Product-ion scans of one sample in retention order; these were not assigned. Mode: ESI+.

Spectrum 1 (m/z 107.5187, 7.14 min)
++++ (60-100%): 86.024,88.022,95.020,97.039,98.016,104.039

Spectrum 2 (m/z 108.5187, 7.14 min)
++ (5-25%): 86.948,88.007,105.016
++++ (60-100%): 87.005,96.012

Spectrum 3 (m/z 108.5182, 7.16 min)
++ (5-25%): 99.947
+++ (25-60%): 86.007,96.010
++++ (60-100%): 87.006

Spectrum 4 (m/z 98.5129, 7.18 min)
++ (5-25%): 78.000,88.004,88.955
++++ (60-100%): 87.005,96.011

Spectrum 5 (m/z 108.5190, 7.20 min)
++ (5-25%): 86.007,95.014,105.013
++++ (60-100%): 87.003,96.011

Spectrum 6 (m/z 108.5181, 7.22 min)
+ (0-5%): 86.507
++ (5-25%): 89.509,96.011,97.521,106.499
+++ (25-60%): 87.006
++++ (60-100%): 98.513

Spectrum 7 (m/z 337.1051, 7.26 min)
+ (0-5%): 178.029,193.005,193.084,207.883,263.194,268.957,272.999,276.218,277.164,316.890,316.956,320.249,335.165
++ (5-25%): 158.929,240.075,245.073,250.926,279.111,309.888,335.270
++++ (60-100%): 337.104

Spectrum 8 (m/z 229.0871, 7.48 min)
+ (0-5%): 163.966,176.038,185.095,214.047
++ (5-25%): 105.032,141.957,174.136,175.042,185.046,186.957,187.039,188.959,200.959,201.067,202.029,204.976,207.116,207.975
++++ (60-100%): 229.089

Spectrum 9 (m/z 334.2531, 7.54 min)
+ (0-5%): 83.088,97.104,100.077,121.099,123.110,143.145,149.138,153.018,179.183,184.169,237.001,256.886,264.248
++ (5-25%): 95.086,127.147,137.094,140.108,149.061,151.153,172.022,175.150,263.236,281.241,281.266,316.242,318.238,334.250
++++ (60-100%): 280.262

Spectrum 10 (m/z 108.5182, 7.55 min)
+++ (25-60%): 87.005,96.008
++++ (60-100%): 105.015

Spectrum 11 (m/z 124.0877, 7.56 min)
++ (5-25%): 80.014,84.959,102.974,113.962,115.965
++++ (60-100%): 124.086

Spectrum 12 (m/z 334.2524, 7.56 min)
++ (5-25%): 99.080,105.072,110.106,121.092,133.091,140.107,150.063,154.949,158.970,161.132,162.100,189.005,198.186,246.233,264.956,275.051,281.266,292.187,295.010,298.273,306.955,315.127,317.248,332.170,334.251
++++ (60-100%): 149.061,280.267

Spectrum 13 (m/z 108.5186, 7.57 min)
++ (5-25%): 98.017,104.870
++++ (60-100%): 87.007,96.011

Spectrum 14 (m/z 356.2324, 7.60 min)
+ (0-5%): 153.124
++ (5-25%): 121.064,135.869,170.087,174.009,207.173,247.199,254.889,268.954,282.943,287.187,294.945,299.143,320.210,321.254,322.139,334.853,334.999,338.260,339.238,354.315,354.348
++++ (60-100%): 320.256,356.230

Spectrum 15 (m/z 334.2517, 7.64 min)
+ (0-5%): 150.064,179.180,198.186,299.260,317.245,318.238
++ (5-25%): 245.228,264.239,281.267,298.273,316.241,334.250
+++ (25-60%): 149.060,263.237
++++ (60-100%): 280.264

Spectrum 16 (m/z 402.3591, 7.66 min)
+ (0-5%): 280.260,315.224
++ (5-25%): 80.947,113.964,136.924,154.974,256.999,268.957,279.052,284.269,327.224,330.230,332.865,358.996,371.038,373.976,377.204,381.869,383.901,400.380
++++ (60-100%): 283.265,402.362

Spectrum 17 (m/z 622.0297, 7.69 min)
+ (0-5%): 249.918,287.942,289.944,290.923,292.928,374.952,383.037,395.986,445.252,473.022,480.775,492.823,496.828,525.612,544.811,568.864,587.713,590.060,599.685
++ (5-25%): 212.918,246.919,247.936,371.974,393.894,455.985,540.008,558.017
++++ (60-100%): 622.028

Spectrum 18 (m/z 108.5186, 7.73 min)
+++ (25-60%): 97.009,98.015,105.014
++++ (60-100%): 87.004,96.008

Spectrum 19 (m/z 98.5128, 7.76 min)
+++ (25-60%): 86.005,87.006
++++ (60-100%): 96.011

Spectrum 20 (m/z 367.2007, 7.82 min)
+ (0-5%): 275.155
++ (5-25%): 124.934,233.088,238.938,239.122,255.036,255.072,255.834,266.848,268.890,271.137,277.159,280.865,307.979,317.183,324.228,365.077
+++ (25-60%): 98.985,365.138
++++ (60-100%): 367.198

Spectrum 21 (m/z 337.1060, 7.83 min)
+ (0-5%): 113.119,142.964,211.116,214.033,234.930,257.974,272.096,272.981,277.284,303.091,309.135,314.154,316.177,328.917
+++ (25-60%): 98.986
++++ (60-100%): 337.104

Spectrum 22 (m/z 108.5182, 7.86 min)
+++ (25-60%): 78.003,98.013
++++ (60-100%): 87.006,96.008

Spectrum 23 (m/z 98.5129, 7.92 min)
++++ (60-100%): 77.498,89.506,96.009,98.513

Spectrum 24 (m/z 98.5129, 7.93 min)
+++ (25-60%): 83.074,87.121
++++ (60-100%): 87.005

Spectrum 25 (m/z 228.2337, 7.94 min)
+ (0-5%): 85.104,88.074,90.976,102.090,107.084,116.107,144.993,147.045,158.966,159.044,163.002,163.944,163.969,173.091,175.043,181.935,186.936,186.957,186.997,187.038,187.074,201.055,204.950,211.921,212.119,213.059,221.086
++++ (60-100%): 228.234

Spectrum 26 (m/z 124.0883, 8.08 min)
++ (5-25%): 83.871,84.960
++++ (60-100%): 124.088

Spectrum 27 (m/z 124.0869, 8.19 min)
++ (5-25%): 84.961
++++ (60-100%): 124.088

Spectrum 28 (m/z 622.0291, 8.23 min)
++ (5-25%): 89.058,214.994,241.077,243.943,245.982,246.912,287.949,292.923,336.934,344.978,352.946,354.950,371.786,391.971,392.885,402.161,427.009,512.196,521.961,540.008,540.474,543.029,549.094,554.843,565.532,619.401,620.439
++++ (60-100%): 622.036

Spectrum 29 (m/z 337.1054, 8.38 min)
+ (0-5%): 277.947,281.896,286.904,289.172,295.736,312.889,312.913,316.054,319.254
++ (5-25%): 118.979,179.131,204.087,249.062,250.941,250.990,254.247,257.278,263.084,273.221,278.947,288.880,301.138
++++ (60-100%): 337.107

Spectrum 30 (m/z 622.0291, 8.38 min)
+ (0-5%): 215.041,267.109,274.929,287.028,289.947,309.956,332.929,349.957,352.952,366.285,404.490,456.008,464.886,510.565,540.231,564.900,598.835,619.388
++ (5-25%): 239.944,285.929,358.752,393.972,457.978,539.911,540.004,558.028,619.439
++++ (60-100%): 622.034

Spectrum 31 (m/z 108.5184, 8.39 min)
+++ (25-60%): 87.005,97.010
++++ (60-100%): 96.009

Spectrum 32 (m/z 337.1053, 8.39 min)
+ (0-5%): 313.201
++ (5-25%): 147.040,149.028,151.120,234.089,237.182,257.001,261.932,267.055,276.772,296.911,311.875,312.771,328.906,335.269
++++ (60-100%): 337.102

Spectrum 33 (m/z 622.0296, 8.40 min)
+ (0-5%): 105.072,165.092,205.910,243.948,245.939,273.949,278.042,289.939,312.001,330.000,331.949,333.989,352.966,393.961,443.990,457.183,475.891,495.669,503.845,574.693,575.787,620.454
++ (5-25%): 269.938,287.947,455.976,540.013,619.433
++++ (60-100%): 622.033

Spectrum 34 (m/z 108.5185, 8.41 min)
++ (5-25%): 96.011,99.936,104.091
+++ (25-60%): 88.021
++++ (60-100%): 87.004

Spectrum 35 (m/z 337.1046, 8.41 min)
+ (0-5%): 335.263
++ (5-25%): 151.097,177.045,179.012,203.008,203.884,226.039,230.915,276.231,289.963,290.889,290.937,294.051,308.894,313.844,319.274,322.963,333.668
++++ (60-100%): 337.107

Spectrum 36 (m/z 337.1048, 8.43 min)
+ (0-5%): 98.986,133.089,194.005,212.175,213.224,276.207,276.235,314.998,319.285,326.197
++ (5-25%): 151.098,256.896,261.076,263.249,270.927,271.974,274.967,286.849,288.887,297.216,307.966,308.900,310.217,320.279,320.311,328.216,332.218
++++ (60-100%): 337.105

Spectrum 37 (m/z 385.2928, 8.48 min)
+ (0-5%): 125.000,309.047,324.032,332.077,343.210,360.972,366.215,369.907,377.732
++ (5-25%): 159.023,165.056,199.059,230.958,242.945,253.950,255.900,327.031,336.015,346.669,355.214,357.159,378.255,383.344
++++ (60-100%): 385.293

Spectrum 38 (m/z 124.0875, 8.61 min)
++ (5-25%): 84.961
++++ (60-100%): 124.088

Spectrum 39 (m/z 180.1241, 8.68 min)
++ (5-25%): 95.086
+++ (25-60%): 158.972,168.088,169.120,173.944,177.108
++++ (60-100%): 178.122

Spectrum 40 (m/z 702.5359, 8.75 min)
++ (5-25%): 88.038,123.120,143.073,183.069,193.054,193.158,220.041,302.252,364.218,398.891,420.797,422.193,457.146,474.177,503.307,503.336,540.704,576.491,608.268,609.281,631.164,643.473,699.447,700.372,700.430
+++ (25-60%): 89.062,133.087
++++ (60-100%): 702.532

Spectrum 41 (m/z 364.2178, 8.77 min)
+ (0-5%): 149.132
++ (5-25%): 80.949,84.963,178.128,186.048,204.110,208.924,253.943,259.140,270.133,302.262,318.147,318.180,320.883,323.857,329.906,334.203,337.223,360.160
+++ (25-60%): 336.216
++++ (60-100%): 364.219

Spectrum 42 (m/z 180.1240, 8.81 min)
+++ (25-60%): 161.037
++++ (60-100%): 81.072,93.043,114.095,120.083,121.965,122.093,162.010,169.112,178.117

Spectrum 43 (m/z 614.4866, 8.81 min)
++ (5-25%): 89.063,133.087,163.157,177.109,266.166,272.191,272.892,278.914,333.171,336.165,336.238,337.053,355.209,395.457,416.264,418.877,432.241,455.216,545.347,557.926,586.747,597.465,597.550,598.491,612.388
+++ (25-60%): 415.256,614.490
++++ (60-100%): 337.106

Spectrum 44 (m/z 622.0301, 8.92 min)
+ (0-5%): 163.059,250.942,269.185,270.983,291.942,318.815,331.214,337.099,440.203,479.003,558.025,580.090,596.034
++ (5-25%): 209.080,234.921,247.932,248.918,269.937,271.936,370.113,412.803,413.987,448.713,475.997,522.436,562.066,574.947
++++ (60-100%): 622.031

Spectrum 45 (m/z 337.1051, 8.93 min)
+ (0-5%): 80.945,123.081,125.096,169.019,204.127,280.120,310.916
++ (5-25%): 83.021,139.112,140.898,174.011,179.188,217.092,218.011,278.898,290.218,308.741
++++ (60-100%): 337.107

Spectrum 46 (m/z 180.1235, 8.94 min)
+++ (25-60%): 98.074,134.942,138.071,140.954,155.974,169.055,177.139
++++ (60-100%): 169.114,177.097,178.117

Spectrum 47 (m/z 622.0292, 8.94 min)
+ (0-5%): 168.977
++ (5-25%): 106.950,201.984,219.066,224.962,245.935,250.912,287.950,288.916,291.944,308.949,331.955,336.214,336.947,337.107,338.103,359.971,380.139,393.973,410.057,437.000,528.889,539.951,540.004,541.982,558.020,619.431
++++ (60-100%): 622.026

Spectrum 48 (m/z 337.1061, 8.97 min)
+ (0-5%): 173.955,174.991,190.995,204.882,212.036,212.966,226.959,254.088,263.905,274.962,275.096,275.195,276.864,296.337,316.375,318.880,324.138,333.996
++ (5-25%): 95.087,97.101,280.270
++++ (60-100%): 337.106

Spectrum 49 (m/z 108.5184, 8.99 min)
+++ (25-60%): 87.006
++++ (60-100%): 77.997,85.971,96.006,97.954,98.014

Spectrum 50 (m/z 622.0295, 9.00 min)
+ (0-5%): 93.071,196.018,205.956,225.934,226.946,245.933,247.916,263.118,274.928,279.009,303.186,307.078,332.140,341.155,345.240,352.952,353.166,392.306,473.046,475.983,570.004,581.289,586.045
++ (5-25%): 242.928,329.966,330.945,540.009
++++ (60-100%): 622.029

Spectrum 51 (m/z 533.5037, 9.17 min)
++ (5-25%): 90.978,133.973,149.044,175.135,209.021,247.123,247.973,268.928,274.845,286.818,312.853,330.179,331.267,337.076,337.108,386.822,419.982,429.860,434.892,441.540,444.273,464.805,470.149,486.972,517.315,531.388
+++ (25-60%): 279.249
++++ (60-100%): 278.245

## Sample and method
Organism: Citrus sinensis
Acquired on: maXis 4G
Preparation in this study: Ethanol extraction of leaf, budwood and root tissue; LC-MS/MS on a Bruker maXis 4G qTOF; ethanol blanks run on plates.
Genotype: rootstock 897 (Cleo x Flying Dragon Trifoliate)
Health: Sick
Material: Leaf
Setting: orchard grove
Disease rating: 4
Strain: Ruby Red scion
Extract: ethanol
Project: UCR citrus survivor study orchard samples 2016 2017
